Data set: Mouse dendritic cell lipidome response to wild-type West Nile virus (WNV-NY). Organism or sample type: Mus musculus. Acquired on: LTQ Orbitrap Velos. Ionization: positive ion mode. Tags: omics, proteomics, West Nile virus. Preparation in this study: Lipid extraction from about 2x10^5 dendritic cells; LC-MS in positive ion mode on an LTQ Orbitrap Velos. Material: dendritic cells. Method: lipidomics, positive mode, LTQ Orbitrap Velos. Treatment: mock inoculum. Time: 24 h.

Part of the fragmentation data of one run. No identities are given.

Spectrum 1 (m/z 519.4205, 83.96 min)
123.128 <13> 135.174 <12> 157.126 <14> 447.950 <14> 460.105 <14> 461.259 <16> 463.434 <13> 501.570 <100> 502.487 <52> 503.312 <30>

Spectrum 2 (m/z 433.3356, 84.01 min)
98.985 <37> 149.025 <100> 171.919 <3> 190.184 <3> 210.953 <7> 245.000 <5> 321.029 <5> 375.889 <3> 377.096 <9>

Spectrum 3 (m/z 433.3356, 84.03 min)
99.062 <24> 127.115 <65> 141.074 <70> 148.927 <25> 275.219 <75> 289.115 <100> 293.163 <38> 307.248 <37> 320.945 <27> 322.980 <23>

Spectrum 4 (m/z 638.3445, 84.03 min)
159.151 <2> 325.160 <2> 337.026 <4> 393.089 <8> 394.093 <7> 405.426 <2> 525.184 <7> 526.188 <30> 581.246 <12> 582.251 <100>

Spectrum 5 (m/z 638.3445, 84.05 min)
283.253 <1> 525.413 <2> 526.301 <3> 580.190 <1> 581.269 <16> 582.293 <100> 583.216 <5> 620.006 <3> 620.845 <5> 621.452 <19>

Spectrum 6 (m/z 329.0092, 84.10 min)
98.985 <61> 116.969 <14> 174.994 <8> 176.990 <5> 184.857 <3> 195.038 <100> 268.266 <32> 268.952 <14> 310.998 <6> 329.013 <2>

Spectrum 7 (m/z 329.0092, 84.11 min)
136.960 <4> 174.970 <5> 194.984 <25> 250.905 <59> 252.947 <100> 255.183 <6> 268.251 <38> 293.108 <4> 297.102 <6> 310.964 <94>

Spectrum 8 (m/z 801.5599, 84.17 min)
203.104 <5> 219.085 <100> 219.849 <2> 504.234 <2> 560.186 <2> 727.664 <3> 728.554 <12> 743.425 <2> 783.719 <8> 784.496 <27>

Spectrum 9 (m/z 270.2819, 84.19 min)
142.045 <3> 158.104 <100> 158.938 <7> 204.190 <3> 210.140 <10> 228.130 <6> 234.198 <7> 235.198 <7> 252.140 <24> 253.104 <13>

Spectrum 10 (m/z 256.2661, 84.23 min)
161.002 <13> 164.151 <15> 180.053 <29> 196.158 <36> 200.171 <17> 214.173 <22> 220.924 <36> 224.165 <22> 238.235 <100> 239.150 <58>

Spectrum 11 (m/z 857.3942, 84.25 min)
195.016 <69> 485.651 <36> 594.122 <33> 655.542 <47> 799.288 <61> 815.958 <44> 822.786 <42> 838.781 <76> 839.683 <100> 842.565 <51>

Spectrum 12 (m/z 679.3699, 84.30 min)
209.094 <9> 347.087 <13> 465.380 <10> 561.548 <9> 591.324 <13> 619.545 <14> 623.440 <14> 633.427 <16> 661.640 <72> 662.583 <100>

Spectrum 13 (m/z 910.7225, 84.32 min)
444.393 <77> 574.479 <43> 608.694 <40> 648.836 <50> 657.901 <36> 695.430 <48> 714.860 <38> 793.445 <47> 867.255 <50> 893.008 <100>

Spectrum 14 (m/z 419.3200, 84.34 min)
127.140 <91> 149.031 <34> 237.107 <15> 261.157 <41> 275.184 <100> 289.123 <26> 293.200 <29> 345.152 <17> 360.192 <19> 419.319 <49>

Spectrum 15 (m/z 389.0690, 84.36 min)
217.185 <5> 221.095 <4> 245.089 <4> 277.237 <5> 304.364 <13> 329.099 <7> 340.711 <6> 353.319 <5> 371.196 <100> 372.314 <29>

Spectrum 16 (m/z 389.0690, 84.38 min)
259.209 <7> 277.251 <14> 330.322 <9> 331.399 <13> 343.118 <8> 344.364 <8> 353.192 <6> 370.345 <15> 371.141 <100> 372.234 <26>

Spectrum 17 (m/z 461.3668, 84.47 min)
99.111 <28> 141.043 <70> 149.009 <14> 155.169 <39> 289.101 <100> 301.750 <6> 303.106 <87> 307.210 <46> 321.248 <32> 443.391 <11>

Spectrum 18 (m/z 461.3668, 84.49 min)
83.117 <7> 99.005 <31> 141.085 <67> 149.016 <8> 155.070 <46> 289.117 <100> 303.086 <78> 307.197 <33> 321.219 <33> 443.364 <15>

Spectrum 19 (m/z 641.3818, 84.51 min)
195.044 <100> 274.216 <16> 340.398 <18> 379.324 <14> 581.273 <29> 583.489 <36> 605.560 <28> 623.374 <55> 624.341 <45> 632.513 <23>

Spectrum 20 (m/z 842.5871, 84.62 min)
393.029 <83> 497.351 <51> 587.425 <64> 730.605 <47> 765.612 <58> 787.575 <66> 795.662 <81> 806.374 <51> 815.525 <83> 825.673 <100>

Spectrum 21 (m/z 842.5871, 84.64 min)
572.732 <27> 587.866 <19> 641.881 <29> 754.153 <21> 765.695 <22> 781.741 <33> 784.852 <23> 795.524 <38> 807.734 <43> 824.629 <100>

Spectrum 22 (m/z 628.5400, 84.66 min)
344.247 <28> 347.380 <23> 439.410 <30> 542.980 <33> 568.612 <53> 570.442 <31> 586.082 <26> 587.043 <44> 610.918 <38> 611.592 <100>

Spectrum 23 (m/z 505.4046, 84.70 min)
223.225 <6> 241.183 <7> 249.169 <6> 255.233 <14> 297.254 <7> 445.406 <12> 447.275 <16> 478.142 <14> 487.459 <55> 488.396 <100>

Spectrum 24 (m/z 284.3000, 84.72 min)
158.091 <26> 168.113 <5> 186.072 <5> 200.215 <5> 214.155 <5> 248.252 <12> 249.213 <55> 256.262 <18> 266.235 <31> 267.234 <100>

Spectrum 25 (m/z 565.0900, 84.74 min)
271.300 <7> 281.330 <15> 299.326 <9> 309.362 <19> 335.231 <18> 371.051 <96> 453.198 <8> 509.257 <100> 547.581 <30> 548.509 <11>

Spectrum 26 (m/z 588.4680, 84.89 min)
285.250 <22> 296.291 <21> 461.481 <42> 468.394 <24> 528.408 <49> 538.462 <29> 552.470 <23> 570.348 <85> 571.555 <100> 580.885 <26>

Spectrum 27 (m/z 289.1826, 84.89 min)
106.087 <13> 116.910 <16> 125.002 <12> 162.974 <11> 172.973 <99> 173.975 <9> 174.916 <100> 190.984 <12> 224.967 <12> 229.036 <20>

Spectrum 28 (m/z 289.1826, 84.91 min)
89.078 <11> 106.130 <26> 121.133 <15> 136.967 <11> 191.030 <7> 228.769 <77> 230.108 <44> 246.087 <9> 257.225 <7> 271.237 <100>

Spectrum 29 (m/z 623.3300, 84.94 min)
117.011 <25> 353.190 <10> 361.100 <12> 417.162 <29> 429.070 <9> 433.157 <8> 434.162 <18> 435.163 <9> 511.196 <9> 623.323 <100>

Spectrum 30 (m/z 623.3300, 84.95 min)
272.139 <9> 337.221 <10> 361.111 <13> 417.123 <100> 510.206 <16> 511.238 <25> 565.650 <7> 566.259 <14> 567.260 <86> 605.569 <8>

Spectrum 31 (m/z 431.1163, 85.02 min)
98.985 <100> 195.037 <4> 208.955 <23> 210.952 <11> 219.090 <2> 311.299 <4> 316.928 <8> 343.018 <3> 361.030 <7> 413.079 <4>

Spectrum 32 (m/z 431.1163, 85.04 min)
208.923 <13> 211.006 <5> 237.055 <41> 318.897 <51> 320.029 <5> 320.880 <100> 343.094 <8> 371.283 <5> 375.297 <8> 413.195 <17>

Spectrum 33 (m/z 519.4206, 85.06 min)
255.153 <12> 269.295 <11> 283.264 <24> 311.314 <15> 448.305 <12> 461.402 <19> 501.349 <100> 502.404 <57> 503.270 <55> 511.031 <16>

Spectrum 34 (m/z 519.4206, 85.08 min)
236.102 <9> 254.714 <8> 348.280 <10> 404.382 <10> 459.394 <10> 473.405 <9> 475.338 <9> 501.441 <100> 502.462 <36> 503.277 <31>

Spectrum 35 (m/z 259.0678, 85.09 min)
114.915 <4> 156.962 <5> 172.956 <1> 175.114 <2> 201.780 <1> 217.020 <7> 259.067 <100>

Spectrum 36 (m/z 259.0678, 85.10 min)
147.037 <18> 149.176 <17> 175.224 <21> 185.083 <17> 199.099 <25> 202.167 <19> 217.060 <58> 227.288 <31> 241.249 <100> 242.214 <38>

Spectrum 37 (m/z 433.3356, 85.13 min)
98.985 <100> 147.119 <2> 149.025 <32> 208.955 <14> 210.952 <19> 212.948 <2> 245.001 <2> 320.920 <2> 322.918 <2> 377.097 <3>

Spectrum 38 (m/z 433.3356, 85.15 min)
85.063 <47> 127.026 <71> 141.127 <89> 148.984 <21> 275.201 <95> 289.051 <99> 293.108 <29> 307.245 <20> 320.873 <100> 322.913 <62>

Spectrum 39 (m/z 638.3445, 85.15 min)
147.119 <2> 171.872 <2> 195.031 <2> 337.027 <5> 393.091 <6> 394.096 <6> 525.187 <8> 526.189 <28> 581.247 <13> 582.251 <100>

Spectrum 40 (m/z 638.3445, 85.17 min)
283.296 <2> 526.212 <2> 578.479 <2> 580.496 <1> 581.431 <16> 582.268 <100> 583.206 <4> 620.496 <4> 621.416 <17> 622.183 <2>

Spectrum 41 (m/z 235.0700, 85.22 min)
108.927 <5> 116.969 <3> 128.969 <4> 130.985 <2> 132.964 <7> 157.001 <37> 175.011 <9> 193.022 <100> 235.070 <27>

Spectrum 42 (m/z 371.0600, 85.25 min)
116.969 <13> 118.985 <2> 159.016 <3> 192.899 <2> 195.038 <100> 268.952 <9> 310.999 <11> 329.010 <15> 353.047 <5> 371.058 <8>

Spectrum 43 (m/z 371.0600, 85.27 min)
128.989 <5> 195.092 <22> 241.114 <4> 259.237 <13> 268.964 <6> 294.956 <11> 310.979 <8> 328.983 <100> 353.022 <20> 355.063 <16>

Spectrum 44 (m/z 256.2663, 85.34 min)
135.965 <5> 137.114 <8> 172.179 <8> 180.172 <16> 181.164 <8> 194.226 <8> 209.184 <9> 224.227 <29> 238.265 <100> 239.263 <46>

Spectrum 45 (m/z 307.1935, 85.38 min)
141.186 <36> 148.999 <100> 167.064 <34> 195.208 <10> 232.765 <9> 247.207 <12> 271.241 <10> 275.200 <9> 289.277 <72> 290.225 <16>

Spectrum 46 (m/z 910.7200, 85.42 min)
265.170 <42> 485.215 <27> 553.586 <39> 558.672 <25> 610.204 <56> 654.327 <45> 847.688 <30> 852.771 <30> 854.791 <55> 893.225 <100>

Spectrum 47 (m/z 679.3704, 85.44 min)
311.237 <12> 479.365 <13> 531.275 <13> 533.427 <19> 621.299 <13> 635.608 <14> 651.519 <13> 661.589 <100> 662.563 <50> 671.082 <14>

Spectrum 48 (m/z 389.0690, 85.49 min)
195.169 <13> 277.078 <10> 285.072 <13> 301.115 <9> 329.169 <16> 331.159 <10> 344.268 <9> 370.434 <20> 371.134 <100> 372.254 <64>

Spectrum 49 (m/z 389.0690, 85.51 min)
207.076 <6> 247.201 <9> 296.194 <6> 311.139 <6> 329.340 <14> 331.165 <6> 370.403 <26> 371.148 <100> 372.195 <49> 380.763 <9>

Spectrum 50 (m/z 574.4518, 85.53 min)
128.088 <100> 292.968 <20> 434.235 <18> 447.363 <53> 515.272 <19> 517.372 <21> 532.581 <22> 556.013 <28> 557.393 <58> 558.335 <20>

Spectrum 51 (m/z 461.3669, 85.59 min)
99.098 <30> 141.057 <72> 148.993 <9> 155.070 <58> 255.063 <3> 289.086 <94> 303.069 <100> 307.183 <39> 321.218 <37> 443.404 <10>

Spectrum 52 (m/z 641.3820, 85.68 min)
194.986 <81> 283.322 <35> 439.474 <19> 551.394 <30> 584.259 <20> 585.159 <22> 623.085 <74> 623.784 <33> 624.585 <100> 632.434 <29>

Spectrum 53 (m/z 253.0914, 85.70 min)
164.987 <11> 179.171 <11> 192.960 <100> 195.055 <33> 197.182 <16> 211.077 <73> 217.229 <20> 221.116 <16> 235.103 <88> 236.156 <17>

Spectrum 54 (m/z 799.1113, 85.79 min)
429.146 <52> 525.301 <68> 539.483 <34> 553.329 <37> 651.182 <30> 714.146 <34> 763.572 <32> 780.865 <29> 781.606 <100> 782.609 <64>

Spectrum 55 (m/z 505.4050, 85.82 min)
227.203 <11> 255.207 <11> 283.187 <13> 425.212 <11> 447.462 <12> 478.398 <16> 487.412 <61> 488.291 <100> 496.786 <11> 505.399 <78>

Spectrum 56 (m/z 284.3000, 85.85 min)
112.143 <4> 158.140 <27> 214.273 <5> 224.239 <7> 247.220 <7> 248.260 <7> 249.248 <62> 256.257 <22> 266.250 <27> 267.256 <100>

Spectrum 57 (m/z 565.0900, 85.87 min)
279.147 <7> 281.280 <10> 309.346 <19> 327.298 <8> 335.161 <18> 371.056 <80> 509.232 <100> 546.729 <10> 547.606 <18> 548.376 <15>

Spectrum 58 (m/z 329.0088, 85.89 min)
98.985 <97> 116.969 <41> 118.985 <2> 174.994 <4> 176.991 <2> 184.857 <8> 195.038 <100> 268.266 <43> 268.952 <15> 311.001 <2>

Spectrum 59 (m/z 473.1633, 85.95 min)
93.035 <4> 116.969 <21> 145.846 <5> 195.038 <100> 237.085 <32> 346.359 <5> 357.051 <4> 393.778 <4> 424.768 <5> 470.140 <4>

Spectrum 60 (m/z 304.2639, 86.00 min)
120.000 <19> 127.128 <20> 192.085 <29> 215.101 <17> 231.172 <16> 260.977 <25> 268.265 <72> 269.184 <24> 286.239 <100> 287.175 <35>

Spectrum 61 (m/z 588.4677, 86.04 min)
142.099 <53> 370.190 <30> 461.497 <22> 528.770 <19> 546.406 <20> 552.707 <35> 553.400 <22> 554.280 <12> 570.269 <60> 571.408 <100>

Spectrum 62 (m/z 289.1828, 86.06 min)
98.985 <6> 106.087 <10> 116.910 <9> 144.941 <11> 162.975 <10> 172.973 <100> 173.974 <9> 174.916 <81> 224.967 <10> 229.036 <24>

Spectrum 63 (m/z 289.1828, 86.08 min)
179.204 <16> 183.029 <16> 187.024 <19> 207.124 <19> 229.017 <61> 230.117 <38> 233.107 <21> 247.130 <24> 271.226 <100> 272.218 <26>

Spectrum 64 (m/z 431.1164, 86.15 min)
98.985 <100> 192.900 <2> 195.038 <5> 208.954 <19> 210.951 <9> 311.294 <3> 316.928 <15> 320.919 <2> 361.026 <5> 413.081 <6>

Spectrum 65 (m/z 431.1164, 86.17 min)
208.952 <13> 237.053 <76> 318.967 <65> 320.921 <100> 321.980 <7> 341.107 <8> 342.993 <15> 371.270 <8> 375.231 <9> 413.246 <33>

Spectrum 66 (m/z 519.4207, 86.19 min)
241.152 <17> 253.244 <17> 266.759 <16> 311.281 <21> 405.971 <15> 431.338 <29> 483.444 <19> 501.346 <100> 502.217 <48> 503.260 <45>

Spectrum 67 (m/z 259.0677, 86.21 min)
114.914 <4> 116.969 <1> 156.962 <6> 175.112 <1> 210.270 <1> 217.020 <8> 241.164 <1> 257.219 <1> 259.067 <100>

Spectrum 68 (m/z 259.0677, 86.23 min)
147.077 <19> 161.133 <15> 185.175 <11> 193.229 <22> 199.236 <18> 203.122 <36> 215.163 <13> 217.278 <18> 227.140 <76> 241.185 <100>

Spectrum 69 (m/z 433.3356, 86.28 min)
127.047 <67> 141.089 <58> 149.003 <22> 275.155 <57> 289.157 <71> 293.232 <16> 307.246 <27> 318.907 <13> 320.948 <100> 322.889 <60>

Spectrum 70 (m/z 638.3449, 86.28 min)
304.880 <2> 311.297 <3> 337.026 <4> 338.037 <2> 393.090 <8> 394.092 <5> 525.184 <10> 526.188 <29> 581.247 <11> 582.250 <100>

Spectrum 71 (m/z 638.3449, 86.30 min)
283.280 <2> 525.291 <2> 526.299 <4> 581.260 <17> 582.246 <100> 583.262 <4> 619.674 <1> 620.488 <4> 621.356 <16>

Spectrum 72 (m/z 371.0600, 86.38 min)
116.969 <13> 118.985 <2> 159.016 <3> 192.899 <2> 195.038 <100> 268.952 <8> 311.000 <10> 329.010 <14> 353.047 <5> 371.058 <8>

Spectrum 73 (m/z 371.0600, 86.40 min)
147.034 <7> 194.974 <22> 241.216 <8> 259.145 <20> 295.047 <12> 310.952 <11> 328.980 <100> 353.050 <17> 355.080 <20> 371.055 <6>

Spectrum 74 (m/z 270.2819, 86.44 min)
158.086 <100> 158.811 <2> 212.163 <1> 224.185 <3> 227.149 <2> 228.194 <3> 234.221 <2> 238.207 <3> 252.193 <23> 253.119 <11>

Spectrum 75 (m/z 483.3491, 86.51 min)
227.132 <24> 329.189 <38> 343.333 <17> 423.321 <19> 426.176 <26> 437.380 <16> 447.487 <16> 465.565 <100> 466.441 <80> 474.891 <28>

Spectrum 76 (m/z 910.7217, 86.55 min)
530.728 <25> 608.700 <36> 637.609 <27> 670.732 <91> 788.617 <28> 824.741 <31> 836.949 <41> 850.806 <66> 892.080 <25> 892.918 <100>

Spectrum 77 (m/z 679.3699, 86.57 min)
309.338 <8> 403.262 <11> 438.373 <9> 505.463 <12> 605.373 <10> 618.430 <13> 619.414 <14> 645.649 <10> 661.573 <80> 662.521 <100>

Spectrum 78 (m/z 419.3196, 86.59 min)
113.128 <23> 127.072 <60> 149.080 <25> 261.164 <42> 275.117 <100> 289.196 <19> 293.296 <23> 359.183 <16> 401.318 <58> 402.221 <22>

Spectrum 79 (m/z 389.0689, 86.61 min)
217.159 <11> 277.255 <10> 292.907 <10> 343.292 <29> 347.255 <17> 353.398 <26> 369.197 <10> 370.262 <30> 371.199 <100> 372.222 <25>

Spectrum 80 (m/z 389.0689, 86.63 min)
137.013 <14> 277.138 <11> 291.225 <18> 328.300 <14> 329.211 <12> 330.036 <12> 346.771 <17> 353.250 <14> 371.168 <100> 372.261 <43>

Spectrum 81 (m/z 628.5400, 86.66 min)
253.135 <12> 309.255 <12> 344.224 <12> 543.055 <27> 570.503 <20> 585.995 <50> 587.046 <21> 594.352 <18> 610.458 <18> 611.576 <100>

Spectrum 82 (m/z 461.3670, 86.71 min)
85.108 <39> 99.125 <39> 141.044 <63> 148.988 <10> 155.136 <64> 289.120 <100> 303.093 <88> 307.255 <45> 321.163 <21> 443.410 <11>

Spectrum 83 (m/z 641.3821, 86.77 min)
195.060 <100> 283.296 <25> 419.362 <20> 567.799 <13> 581.317 <13> 606.740 <18> 622.762 <15> 623.667 <48> 624.672 <59> 632.431 <10>

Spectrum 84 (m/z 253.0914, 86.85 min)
150.985 <10> 169.056 <8> 175.112 <8> 193.005 <100> 195.027 <36> 197.204 <18> 210.979 <76> 217.202 <16> 221.268 <9> 235.133 <55>

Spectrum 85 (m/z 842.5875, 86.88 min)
235.200 <56> 393.074 <89> 431.397 <62> 558.452 <45> 585.532 <69> 587.513 <44> 699.492 <61> 795.734 <40> 813.767 <48> 824.714 <100>

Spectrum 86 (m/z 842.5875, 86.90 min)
557.615 <19> 559.486 <18> 614.522 <18> 714.798 <30> 733.535 <17> 795.810 <35> 796.754 <51> 807.573 <23> 824.520 <100> 825.803 <21>

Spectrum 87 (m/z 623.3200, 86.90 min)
117.011 <30> 272.211 <10> 361.100 <14> 417.163 <21> 429.069 <11> 434.162 <20> 435.162 <11> 510.194 <8> 511.194 <15> 623.322 <100>

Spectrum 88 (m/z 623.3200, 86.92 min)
336.164 <10> 337.217 <9> 361.220 <14> 417.131 <100> 429.133 <12> 510.213 <9> 511.194 <24> 566.371 <16> 567.365 <78> 605.462 <8>

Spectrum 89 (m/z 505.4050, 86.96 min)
227.140 <7> 283.225 <10> 313.235 <6> 445.313 <8> 449.523 <7> 459.451 <10> 478.381 <10> 487.483 <47> 488.461 <100> 496.884 <6>

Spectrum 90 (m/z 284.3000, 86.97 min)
158.091 <18> 170.199 <4> 172.161 <4> 213.168 <4> 214.274 <5> 248.197 <10> 249.183 <50> 266.236 <27> 267.226 <100> 284.297 <69>

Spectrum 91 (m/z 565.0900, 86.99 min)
271.321 <8> 279.199 <13> 281.319 <19> 335.182 <16> 371.072 <100> 453.157 <11> 505.609 <5> 509.263 <78> 547.357 <40> 548.375 <19>

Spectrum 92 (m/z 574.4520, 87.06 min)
128.104 <100> 433.865 <25> 435.093 <42> 447.323 <73> 461.550 <25> 514.247 <61> 516.241 <37> 556.455 <70> 557.477 <86> 565.940 <34>

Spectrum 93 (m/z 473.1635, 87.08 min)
112.930 <5> 116.969 <19> 193.863 <6> 195.038 <100> 237.085 <45> 310.143 <5> 360.296 <6> 416.725 <5> 425.356 <7> 436.284 <5>

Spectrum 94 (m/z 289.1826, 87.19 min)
106.088 <11> 116.910 <21> 121.029 <11> 125.001 <14> 144.941 <9> 162.975 <10> 172.973 <100> 174.916 <88> 224.968 <13> 229.035 <14>

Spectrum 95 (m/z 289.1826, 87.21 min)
170.096 <25> 173.996 <21> 203.002 <24> 205.145 <16> 229.027 <100> 230.133 <28> 243.191 <24> 259.239 <20> 271.234 <98> 271.981 <71>

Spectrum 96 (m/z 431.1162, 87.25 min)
98.985 <100> 195.036 <3> 208.955 <26> 210.952 <12> 212.891 <2> 311.294 <5> 316.929 <11> 317.931 <3> 361.031 <5> 413.078 <7>

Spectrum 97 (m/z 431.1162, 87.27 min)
208.967 <10> 237.053 <74> 311.311 <11> 319.001 <47> 320.878 <100> 321.897 <8> 343.059 <16> 375.237 <17> 413.237 <27> 414.351 <9>

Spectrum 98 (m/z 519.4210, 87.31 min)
241.294 <16> 311.135 <25> 445.235 <19> 447.443 <23> 457.412 <17> 459.202 <16> 469.531 <25> 501.354 <100> 502.286 <30> 503.219 <79>

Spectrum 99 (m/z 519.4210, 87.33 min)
280.985 <11> 283.249 <13> 311.282 <20> 356.062 <13> 445.397 <16> 459.373 <11> 501.599 <100> 502.414 <33> 503.504 <22> 519.416 <69>

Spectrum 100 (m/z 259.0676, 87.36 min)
139.098 <10> 156.992 <42> 161.066 <11> 189.200 <18> 199.187 <26> 203.075 <46> 223.139 <15> 227.204 <70> 241.192 <100> 242.203 <70>

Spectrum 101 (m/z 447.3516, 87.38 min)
85.117 <23> 99.080 <19> 141.065 <65> 149.055 <6> 167.085 <2> 287.022 <1> 289.112 <100> 307.216 <29>

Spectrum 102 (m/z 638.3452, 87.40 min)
283.262 <2> 311.295 <3> 337.027 <5> 393.088 <9> 394.092 <8> 400.260 <2> 525.187 <6> 526.188 <27> 581.247 <13> 582.251 <100>

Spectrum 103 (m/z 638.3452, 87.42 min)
311.383 <2> 339.322 <2> 491.482 <1> 526.279 <2> 581.175 <19> 582.275 <100> 583.274 <3> 603.612 <1> 620.519 <5> 621.501 <20>

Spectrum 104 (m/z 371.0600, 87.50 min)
116.969 <13> 118.985 <2> 159.016 <3> 192.899 <2> 195.038 <100> 268.952 <8> 310.999 <11> 329.010 <14> 353.047 <4> 371.057 <8>

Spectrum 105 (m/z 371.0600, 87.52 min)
129.002 <6> 147.053 <5> 195.014 <23> 241.233 <4> 259.270 <16> 294.970 <10> 310.950 <10> 329.025 <100> 353.072 <16> 355.080 <18>

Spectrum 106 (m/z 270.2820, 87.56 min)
158.139 <100> 159.096 <5> 182.127 <2> 195.043 <2> 210.197 <3> 225.261 <3> 228.053 <3> 238.236 <4> 252.196 <21> 253.170 <13>

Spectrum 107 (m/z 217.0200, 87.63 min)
147.128 <36> 155.135 <49> 156.031 <13> 156.960 <37> 158.068 <37> 173.132 <21> 175.090 <24> 185.187 <23> 189.081 <13> 199.210 <100>

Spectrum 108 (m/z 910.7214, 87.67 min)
268.919 <17> 489.374 <24> 605.236 <17> 627.658 <30> 654.624 <19> 724.197 <42> 853.726 <35> 889.913 <18> 892.914 <100> 893.968 <19>

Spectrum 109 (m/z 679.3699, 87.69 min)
309.174 <13> 431.327 <9> 556.576 <17> 601.442 <9> 603.540 <17> 605.350 <12> 623.658 <16> 649.057 <11> 661.500 <100> 662.531 <66>

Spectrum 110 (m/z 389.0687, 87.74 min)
137.135 <11> 275.133 <15> 304.260 <41> 306.364 <12> 328.292 <15> 343.156 <17> 347.308 <23> 370.326 <44> 371.271 <100> 372.243 <76>

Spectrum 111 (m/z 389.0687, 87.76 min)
153.016 <6> 169.156 <5> 301.974 <6> 304.260 <9> 329.301 <6> 340.988 <8> 361.166 <6> 370.229 <6> 371.113 <100> 372.167 <35>

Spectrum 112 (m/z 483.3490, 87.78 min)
228.997 <2> 329.265 <4> 343.298 <4> 419.365 <1> 424.495 <1> 427.255 <1> 439.136 <1> 465.415 <10> 466.380 <3> 483.353 <100>

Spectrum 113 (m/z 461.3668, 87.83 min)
85.035 <30> 99.083 <37> 113.130 <10> 141.064 <64> 155.128 <46> 289.094 <100> 303.108 <83> 307.123 <47> 321.129 <36> 443.348 <13>

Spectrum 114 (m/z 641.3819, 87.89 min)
195.044 <85> 414.500 <16> 527.441 <16> 546.883 <29> 547.616 <20> 581.469 <22> 585.384 <17> 606.562 <17> 623.602 <100> 624.472 <66>

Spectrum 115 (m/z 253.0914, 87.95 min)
175.114 <7> 177.085 <9> 192.988 <99> 194.143 <8> 195.108 <32> 197.129 <17> 211.024 <100> 217.246 <15> 221.282 <9> 235.173 <61>

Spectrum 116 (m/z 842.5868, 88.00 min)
393.083 <37> 404.065 <25> 575.811 <26> 585.538 <44> 615.295 <28> 753.736 <41> 779.743 <23> 784.388 <25> 824.417 <100> 825.220 <61>

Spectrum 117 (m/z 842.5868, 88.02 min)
393.123 <60> 419.450 <39> 561.399 <43> 585.507 <32> 586.552 <30> 679.710 <41> 757.639 <34> 823.807 <45> 824.921 <100> 825.721 <51>

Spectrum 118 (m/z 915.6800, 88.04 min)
233.239 <80> 469.489 <57> 554.257 <51> 741.947 <69> 743.774 <93> 785.694 <100> 803.706 <47> 855.853 <53> 872.212 <46> 897.671 <82>
